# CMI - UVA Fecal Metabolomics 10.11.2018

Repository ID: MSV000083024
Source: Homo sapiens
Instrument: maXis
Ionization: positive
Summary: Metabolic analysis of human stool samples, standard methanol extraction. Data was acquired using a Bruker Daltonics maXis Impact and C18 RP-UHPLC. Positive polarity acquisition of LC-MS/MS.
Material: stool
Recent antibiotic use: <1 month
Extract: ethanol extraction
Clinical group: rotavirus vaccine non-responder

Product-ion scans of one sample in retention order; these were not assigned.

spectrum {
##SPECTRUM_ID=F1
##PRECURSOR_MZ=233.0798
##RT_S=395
peak_mz,RA (%)
233.081,100
120.070,13
91.054,13
193.048,12
192.945,11
157.016,10
179.004,10
215.027,9
216.147,8
216.128,8
}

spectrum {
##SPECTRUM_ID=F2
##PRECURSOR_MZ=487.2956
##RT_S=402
peak_mz,RA (%)
375.171,100
263.047,77
431.242,42
485.347,35
376.182,29
319.109,24
264.047,14
133.103,9
169.010,9
219.095,8
250.306,8
285.916,7
432.238,7
223.128,7
466.740,7
403.768,7
320.105,6
245.146,6
135.046,6
85.099,6
177.109,6
369.261,6
376.105,6
464.198,6
187.035,6
146.075,5
196.965,5
359.067,5
458.145,5
89.063,5
367.200,5
304.919,5
365.337,5
397.232,5
467.334,5
80.949,5
}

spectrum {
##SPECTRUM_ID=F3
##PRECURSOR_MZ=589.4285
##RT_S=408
peak_mz,RA (%)
589.428,100
587.297,9
198.085,7
558.768,7
307.208,6
159.115,6
287.283,6
155.099,6
350.270,6
429.371,6
239.063,5
582.242,5
209.109,5
262.940,5
174.114,5
297.696,5
433.242,5
87.043,5
304.079,5
311.153,5
337.094,5
93.071,5
295.950,5
405.001,5
134.993,5
164.835,5
336.181,5
77.008,4
133.106,4
174.139,4
315.692,4
265.162,4
181.098,4
199.017,4
207.071,4
412.367,4
}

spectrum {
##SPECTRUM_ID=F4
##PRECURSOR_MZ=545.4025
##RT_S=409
peak_mz,RA (%)
545.405,100
375.177,21
431.231,17
487.300,12
145.103,11
488.292,11
376.174,11
319.116,10
263.044,9
432.246,8
320.118,8
97.063,8
337.112,7
406.188,6
215.181,6
173.850,6
183.083,6
459.088,5
221.005,5
380.673,5
211.175,5
308.259,5
151.112,5
177.085,5
179.122,5
470.249,5
525.423,5
339.207,5
426.730,5
462.192,5
212.119,4
542.317,4
182.071,4
473.071,4
135.032,4
155.004,4
}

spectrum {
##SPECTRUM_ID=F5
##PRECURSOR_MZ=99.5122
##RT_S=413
peak_mz,RA (%)
97.009,100
88.004,74
93.004,15
98.004,13
94.029,10
79.001,10
}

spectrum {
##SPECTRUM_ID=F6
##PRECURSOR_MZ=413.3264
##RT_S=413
peak_mz,RA (%)
413.322,100
185.170,6
106.047,6
271.001,6
195.138,6
83.087,6
86.100,6
179.002,6
251.077,5
195.986,5
105.032,5
138.133,5
105.061,4
163.070,4
299.243,4
395.364,4
394.126,4
235.103,4
331.318,4
193.087,4
388.955,4
287.221,4
332.304,4
75.024,3
263.122,3
309.258,3
327.224,3
331.221,3
352.180,3
233.079,3
241.193,3
411.293,3
80.944,3
121.099,3
183.067,3
350.795,3
}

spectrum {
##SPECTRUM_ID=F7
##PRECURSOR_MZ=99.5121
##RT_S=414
peak_mz,RA (%)
97.009,100
88.004,75
98.007,36
78.998,28
89.002,12
87.949,11
84.946,4
}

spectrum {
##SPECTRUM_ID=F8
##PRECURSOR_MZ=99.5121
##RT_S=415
peak_mz,RA (%)
88.004,100
97.009,100
98.008,73
89.000,45
87.006,31
79.000,26
79.998,20
82.063,19
}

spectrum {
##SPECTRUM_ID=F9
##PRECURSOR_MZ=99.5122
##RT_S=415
peak_mz,RA (%)
88.003,100
97.010,99
89.002,22
85.098,4
}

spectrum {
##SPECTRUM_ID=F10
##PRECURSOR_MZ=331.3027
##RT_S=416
peak_mz,RA (%)
149.061,100
105.033,16
224.132,12
174.979,11
149.088,10
246.003,9
150.063,9
237.231,9
235.107,9
251.894,8
138.069,8
169.082,7
314.288,7
241.056,7
273.072,7
234.146,7
258.957,6
77.006,6
130.159,6
167.069,6
265.891,6
112.069,5
325.982,5
230.142,5
133.977,4
329.161,4
328.782,4
329.283,3
}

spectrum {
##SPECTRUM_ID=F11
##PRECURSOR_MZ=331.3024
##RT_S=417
peak_mz,RA (%)
149.059,100
106.036,22
313.293,22
139.075,19
91.056,17
77.006,15
192.035,14
99.062,14
117.959,14
93.037,13
187.077,13
163.885,12
285.897,12
75.025,12
93.070,12
105.031,11
111.114,11
265.885,11
247.877,11
145.114,10
76.932,10
264.894,10
249.053,9
239.240,8
81.068,8
159.114,6
}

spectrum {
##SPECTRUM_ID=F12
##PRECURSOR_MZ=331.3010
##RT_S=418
peak_mz,RA (%)
149.060,100
105.031,38
260.859,21
150.063,20
214.079,14
187.160,13
85.102,12
147.076,12
148.103,12
179.011,12
203.856,12
329.163,12
209.007,11
218.871,10
263.899,10
77.005,10
113.077,9
324.902,8
210.083,8
270.845,8
314.294,8
250.892,5
254.896,5
313.292,5
256.221,5
}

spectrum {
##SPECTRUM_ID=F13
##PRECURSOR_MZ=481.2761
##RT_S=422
peak_mz,RA (%)
481.276,100
479.264,42
269.230,14
478.295,11
414.970,10
100.047,10
277.170,9
169.087,9
119.086,9
137.043,9
179.112,9
417.053,9
148.049,8
354.196,8
465.249,8
478.537,8
163.108,8
237.108,8
426.219,7
459.017,7
87.042,7
140.958,7
373.041,7
466.302,7
249.870,7
332.805,7
210.924,6
479.340,6
193.000,6
346.172,6
111.113,6
479.209,6
307.202,5
365.295,5
312.803,5
359.760,4
}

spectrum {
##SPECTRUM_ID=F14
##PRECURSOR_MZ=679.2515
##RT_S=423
peak_mz,RA (%)
365.137,100
366.143,17
337.106,17
637.309,12
367.144,8
221.115,7
581.237,7
89.060,6
638.297,6
179.064,6
677.482,6
354.735,5
165.073,5
598.330,5
338.108,5
339.101,5
584.034,5
337.020,5
359.039,5
363.198,5
620.161,4
662.490,4
435.325,4
564.741,4
614.889,4
144.078,4
219.058,4
348.763,4
424.929,4
675.475,4
134.084,4
155.013,4
315.171,4
267.085,4
159.119,4
360.848,4
}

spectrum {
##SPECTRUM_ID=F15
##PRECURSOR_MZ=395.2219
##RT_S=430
peak_mz,RA (%)
367.199,100
174.988,43
331.181,38
158.996,35
349.190,30
313.173,29
189.005,25
167.038,23
351.185,20
191.023,19
145.016,19
130.999,18
116.972,17
199.000,14
120.977,13
176.984,13
181.053,12
332.221,12
314.173,12
173.005,12
169.018,11
140.985,11
170.993,11
131.085,11
370.202,11
157.017,10
303.310,10
126.981,10
195.067,10
233.049,10
368.211,10
369.189,10
184.988,10
187.027,9
333.166,9
136.957,9
}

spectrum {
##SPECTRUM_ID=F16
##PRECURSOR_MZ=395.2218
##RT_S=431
peak_mz,RA (%)
349.193,100
367.203,95
174.991,45
313.174,38
331.179,37
189.006,23
369.195,21
184.989,19
130.999,19
116.972,17
132.997,17
351.180,17
140.001,17
118.969,16
201.048,16
191.020,15
140.988,12
126.965,12
368.198,12
145.015,12
148.963,11
116.949,11
169.054,11
347.193,10
370.192,10
333.177,9
169.006,9
199.033,9
329.163,9
332.183,9
130.955,9
159.010,9
172.988,9
255.090,9
126.979,8
142.994,8
}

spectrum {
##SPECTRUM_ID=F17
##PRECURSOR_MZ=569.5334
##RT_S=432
peak_mz,RA (%)
569.534,100
310.303,11
157.954,10
117.036,9
566.342,8
532.804,7
283.154,6
195.104,6
231.053,6
353.215,6
207.016,5
567.294,5
227.996,5
158.992,5
221.088,5
193.129,5
109.033,5
169.984,5
281.266,5
207.137,4
279.089,4
411.358,4
509.412,4
96.087,4
217.078,4
107.016,4
127.097,4
380.797,4
425.967,4
82.946,4
89.041,4
175.003,4
179.000,4
295.192,4
440.252,4
197.081,4
}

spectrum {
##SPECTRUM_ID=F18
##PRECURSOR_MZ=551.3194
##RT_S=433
peak_mz,RA (%)
551.320,100
536.993,10
337.104,9
371.100,6
139.075,6
207.033,6
117.962,6
415.983,5
450.247,4
291.267,4
209.013,4
338.106,4
365.213,4
495.260,4
174.949,4
250.915,4
356.070,4
150.982,3
239.133,3
279.236,3
295.807,3
118.088,3
165.943,3
299.069,3
372.112,3
285.013,3
216.063,3
540.152,3
116.961,3
123.045,3
212.897,3
475.481,3
231.275,3
250.966,3
301.049,3
498.416,3
}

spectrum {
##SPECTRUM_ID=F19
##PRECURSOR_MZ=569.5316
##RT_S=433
peak_mz,RA (%)
569.532,100
77.003,13
101.046,12
355.142,12
117.071,11
81.067,11
80.954,10
85.047,9
132.086,9
327.339,9
350.046,9
510.116,9
283.286,8
299.316,8
535.395,8
125.130,8
175.990,8
191.866,8
367.216,8
566.329,8
317.267,7
109.102,7
299.245,7
95.014,6
300.245,6
381.715,6
201.169,6
508.179,6
567.323,6
139.886,6
265.167,6
379.170,6
310.317,6
185.130,6
125.079,6
227.826,6
}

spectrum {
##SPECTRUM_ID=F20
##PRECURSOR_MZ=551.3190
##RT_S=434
peak_mz,RA (%)
551.320,100
355.067,24
207.034,23
190.999,17
227.040,15
223.065,13
299.074,13
95.011,13
89.061,12
371.098,10
529.487,10
225.045,10
207.072,9
337.110,9
356.065,9
133.082,9
286.015,9
149.945,9
209.028,8
527.993,8
284.999,8
472.999,8
534.303,8
155.101,7
474.482,7
122.099,7
251.976,7
528.502,7
267.000,7
279.231,7
538.984,6
357.183,6
471.987,6
138.988,6
157.087,6
269.970,6
}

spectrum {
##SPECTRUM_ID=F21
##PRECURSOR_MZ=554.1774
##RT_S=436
peak_mz,RA (%)
223.066,100
299.060,92
355.070,89
225.044,68
285.012,50
371.103,45
226.044,42
283.029,39
191.002,35
281.053,33
209.009,31
357.072,31
287.024,28
551.330,27
224.070,22
373.084,21
91.064,20
89.061,18
368.699,18
208.026,17
243.053,17
300.059,17
493.531,17
507.332,17
267.003,16
414.473,16
207.018,16
285.071,16
469.127,16
123.043,15
333.760,15
507.482,14
137.022,14
199.996,14
222.938,14
551.637,14
}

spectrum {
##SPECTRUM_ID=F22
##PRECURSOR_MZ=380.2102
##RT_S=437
peak_mz,RA (%)
357.193,100
189.005,79
339.181,56
185.009,48
140.979,37
337.172,35
203.022,28
131.002,27
184.985,26
213.035,25
205.016,25
201.003,24
174.992,24
154.995,24
187.005,23
161.008,23
171.034,23
217.032,23
340.190,23
168.992,22
148.962,21
170.994,20
191.005,20
122.969,19
152.980,19
128.981,19
160.977,18
112.987,18
154.963,18
226.044,18
156.957,17
176.985,17
124.138,17
167.010,17
223.086,16
165.024,16
}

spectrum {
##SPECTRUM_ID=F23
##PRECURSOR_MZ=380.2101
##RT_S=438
peak_mz,RA (%)
339.183,100
203.021,84
199.028,82
357.196,76
189.006,47
337.167,40
131.000,39
174.989,39
185.013,36
170.996,28
341.183,28
142.999,27
140.984,26
167.033,25
157.015,23
195.069,22
239.066,22
359.191,22
199.002,22
340.176,22
191.002,22
213.044,21
360.190,19
209.090,18
201.022,18
142.979,17
172.987,17
156.980,17
355.208,17
187.006,17
241.073,16
183.032,15
184.989,15
205.016,15
358.199,15
122.975,14
}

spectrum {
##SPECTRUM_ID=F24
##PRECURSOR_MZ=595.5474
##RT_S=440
peak_mz,RA (%)
595.550,100
77.005,14
89.041,8
97.102,7
99.062,7
577.525,7
81.068,6
165.168,5
361.307,5
149.061,5
103.056,5
123.039,4
126.099,4
477.192,4
536.398,4
409.249,4
510.671,4
165.024,4
235.210,4
310.055,4
325.256,4
107.084,4
113.077,4
135.089,4
592.427,4
125.150,4
273.164,4
295.266,4
175.113,3
268.093,3
145.093,3
210.082,3
465.233,3
539.282,3
246.983,3
252.137,3
}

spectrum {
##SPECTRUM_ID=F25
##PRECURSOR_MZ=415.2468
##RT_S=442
peak_mz,RA (%)
415.247,100
339.189,19
413.340,15
189.007,13
197.040,12
184.988,9
209.090,9
413.273,9
244.926,9
173.117,8
171.031,8
329.185,8
317.816,8
320.226,8
358.180,8
350.834,8
395.315,8
174.944,7
191.001,7
210.090,7
256.960,7
281.905,7
137.058,7
213.037,7
309.278,7
118.072,7
155.007,7
156.993,7
354.322,7
356.320,7
395.369,7
116.985,6
239.980,6
334.139,6
354.026,6
169.053,6
}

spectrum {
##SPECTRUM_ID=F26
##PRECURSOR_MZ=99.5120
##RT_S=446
peak_mz,RA (%)
97.008,100
88.005,77
98.008,27
78.998,24
84.946,9
76.932,9
89.000,9
97.087,3
}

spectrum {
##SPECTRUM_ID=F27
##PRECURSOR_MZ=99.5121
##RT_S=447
peak_mz,RA (%)
97.009,100
88.004,87
78.999,21
98.002,20
89.002,8
97.952,5
}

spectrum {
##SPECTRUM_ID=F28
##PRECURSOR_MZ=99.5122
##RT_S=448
peak_mz,RA (%)
97.009,100
88.004,56
78.999,17
83.998,13
82.054,9
88.998,5
97.983,5
98.009,3
}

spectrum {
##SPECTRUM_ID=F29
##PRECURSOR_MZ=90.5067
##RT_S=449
peak_mz,RA (%)
88.007,100
88.507,49
79.995,42
}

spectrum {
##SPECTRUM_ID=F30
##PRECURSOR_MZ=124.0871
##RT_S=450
peak_mz,RA (%)
124.084,100
116.971,19
105.069,12
116.120,10
115.963,8
116.098,3
}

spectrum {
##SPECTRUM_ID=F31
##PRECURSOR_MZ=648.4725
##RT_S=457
peak_mz,RA (%)
337.105,100
108.086,27
117.091,24
338.112,21
137.106,18
175.136,11
166.128,9
87.043,6
115.080,5
264.267,5
79.063,4
265.268,4
425.307,4
632.635,4
107.086,4
121.021,4
233.176,4
407.305,4
301.967,4
402.726,4
108.054,3
520.701,3
99.047,3
347.114,3
348.751,3
116.079,3
166.097,3
407.199,3
149.050,3
181.083,3
300.302,3
336.345,3
389.682,3
645.450,3
185.077,3
367.265,3
}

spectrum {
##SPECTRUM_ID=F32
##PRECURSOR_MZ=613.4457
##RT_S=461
peak_mz,RA (%)
613.451,100
413.267,33
610.404,15
611.355,14
337.102,10
610.365,10
133.106,9
179.076,9
83.084,8
455.306,8
280.826,8
193.085,8
344.917,8
405.140,7
149.057,7
599.956,7
81.070,7
126.027,7
336.188,7
198.089,6
310.314,6
432.277,6
610.323,6
198.142,6
241.187,6
461.343,6
295.142,6
411.758,6
513.900,6
283.033,5
391.085,5
324.202,5
341.294,5
461.208,5
279.093,5
327.007,5
}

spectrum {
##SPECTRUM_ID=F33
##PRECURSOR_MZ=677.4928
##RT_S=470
peak_mz,RA (%)
365.139,100
108.086,59
117.090,54
175.134,46
87.043,42
337.104,41
137.108,32
233.178,26
115.073,24
99.078,23
366.144,21
166.131,19
204.157,15
101.096,13
365.206,11
233.148,11
157.117,10
147.119,10
118.095,8
394.781,8
334.172,8
263.131,8
425.313,8
529.183,8
176.960,7
269.049,7
79.063,7
176.140,7
246.105,7
305.103,7
213.005,7
510.139,7
264.260,7
309.230,7
240.106,7
295.205,6
}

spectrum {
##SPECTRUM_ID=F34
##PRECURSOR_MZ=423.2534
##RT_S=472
peak_mz,RA (%)
359.210,100
395.234,54
341.190,33
174.991,32
377.218,30
126.968,27
397.229,27
152.998,25
83.047,25
142.965,23
310.318,21
177.992,20
84.079,20
237.108,19
164.989,18
201.014,18
378.227,18
379.218,18
112.986,17
421.224,16
265.094,16
81.065,16
155.019,16
116.986,15
134.993,15
198.995,15
159.029,15
156.918,15
159.844,15
186.981,15
360.167,15
189.007,14
196.076,14
237.148,14
211.014,14
161.970,13
}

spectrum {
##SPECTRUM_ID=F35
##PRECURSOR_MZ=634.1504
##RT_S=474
peak_mz,RA (%)
634.157,100
357.071,20
373.099,14
365.143,13
632.621,12
466.326,12
227.041,11
632.537,11
99.046,11
617.484,10
321.125,10
367.710,10
372.103,10
137.061,10
239.185,10
292.158,9
381.317,9
165.090,9
545.731,9
209.029,9
229.044,9
91.055,8
193.090,8
508.407,8
224.059,8
346.906,8
210.025,8
300.065,8
466.290,8
472.440,8
482.681,8
495.239,8
631.567,8
251.970,8
265.839,7
361.707,7
}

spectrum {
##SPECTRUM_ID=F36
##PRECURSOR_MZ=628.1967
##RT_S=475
peak_mz,RA (%)
223.065,100
371.104,80
225.044,73
355.072,49
207.036,43
372.104,39
191.002,39
299.064,36
248.991,33
267.004,33
429.093,31
285.009,26
227.024,24
373.100,24
209.014,21
359.023,21
445.122,19
356.075,19
447.122,17
297.083,16
341.020,16
300.063,15
375.088,14
324.986,14
138.046,13
226.049,13
268.983,13
283.033,13
516.981,12
269.993,12
75.016,11
135.117,11
281.051,10
287.006,10
363.024,10
391.287,10
}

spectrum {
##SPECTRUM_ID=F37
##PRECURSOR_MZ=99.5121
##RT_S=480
peak_mz,RA (%)
97.009,100
88.003,77
98.005,45
79.996,29
89.003,29
78.999,23
91.012,16
83.996,13
97.988,13
78.884,12
78.951,12
}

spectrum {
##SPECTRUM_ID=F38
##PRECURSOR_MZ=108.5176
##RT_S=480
peak_mz,RA (%)
98.012,100
106.016,65
88.006,53
97.006,47
95.011,42
107.017,38
78.999,31
79.053,31
97.947,27
87.006,23
}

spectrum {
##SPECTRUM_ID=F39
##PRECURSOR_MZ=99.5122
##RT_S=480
peak_mz,RA (%)
97.009,100
88.004,30
98.010,6
78.997,4
97.942,3
}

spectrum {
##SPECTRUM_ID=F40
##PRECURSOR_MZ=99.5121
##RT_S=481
peak_mz,RA (%)
97.010,100
88.004,52
98.007,33
89.002,17
78.998,7
97.080,4
}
